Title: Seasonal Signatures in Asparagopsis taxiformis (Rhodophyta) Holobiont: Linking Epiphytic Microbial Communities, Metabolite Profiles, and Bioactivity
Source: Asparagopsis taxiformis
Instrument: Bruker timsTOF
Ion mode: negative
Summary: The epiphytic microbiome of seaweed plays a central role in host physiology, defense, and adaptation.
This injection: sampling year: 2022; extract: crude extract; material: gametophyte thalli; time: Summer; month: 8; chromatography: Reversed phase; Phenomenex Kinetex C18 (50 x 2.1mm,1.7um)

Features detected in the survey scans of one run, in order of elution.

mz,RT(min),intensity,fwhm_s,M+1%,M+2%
280.887,0.78,2.3e3,10,-,-
113.928,0.78,2.2e3,11,-,-
260.882,0.78,2.2e3,25,-,-
240.931,0.81,1.7e3,8,-,-
392.661,0.83,1.4e3,9,-,-
390.663,0.86,1.8e3,12,-,-
118.914,0.88,1.6e3,6,-,-
254.818,0.90,2.6e3,30,-,-
271.844,0.90,2.2e3,22,-,-
435.653,0.95,3.4e3,23,-,-
299.876,0.95,1.8e3,26,-,-
440.645,0.98,3.4e3,25,-,-
444.643,0.98,1.8e3,20,-,-
436.650,1.00,3.1e3,26,-,-
563.555,1.07,2.3e3,25,-,-
227.831,1.09,1.5e3,34,-,-
439.648,1.09,1.3e3,12,-,-
337.740,1.14,1.5e3,23,-,-
531.630,1.18,1.5e3,8,-,-
170.886,1.40,2.0e3,44,-,-
159.921,1.45,2.2e3,39,-,-
176.929,1.47,1.7e3,39,-,-
244.932,1.47,1.5e3,20,-,-
161.918,1.49,2.6e3,42,-,-
124.938,1.52,3.3e3,43,-,-
218.831,1.52,1.9e3,137,-,-
178.925,1.54,1.8e3,26,-,-
148.962,1.56,1.6e3,47,-,-
164.909,1.59,2.6e3,39,-,-
344.741,1.59,1.7e3,37,-,-
350.735,1.63,1.8e3,40,-,-
116.950,1.64,1.1e3,6,-,-
174.882,1.73,1.6e3,92,-,-
214.835,1.75,1.9e3,88,-,-
256.892,1.75,1.5e3,14,-,-
132.982,1.80,1.2e3,12,-,-
328.880,1.99,1.4e3,13,-,-
100.973,2.00,1.2e3,24,-,-
218.007,2.04,1.4e3,18,-,-
206.862,2.07,1.5e3,30,-,-
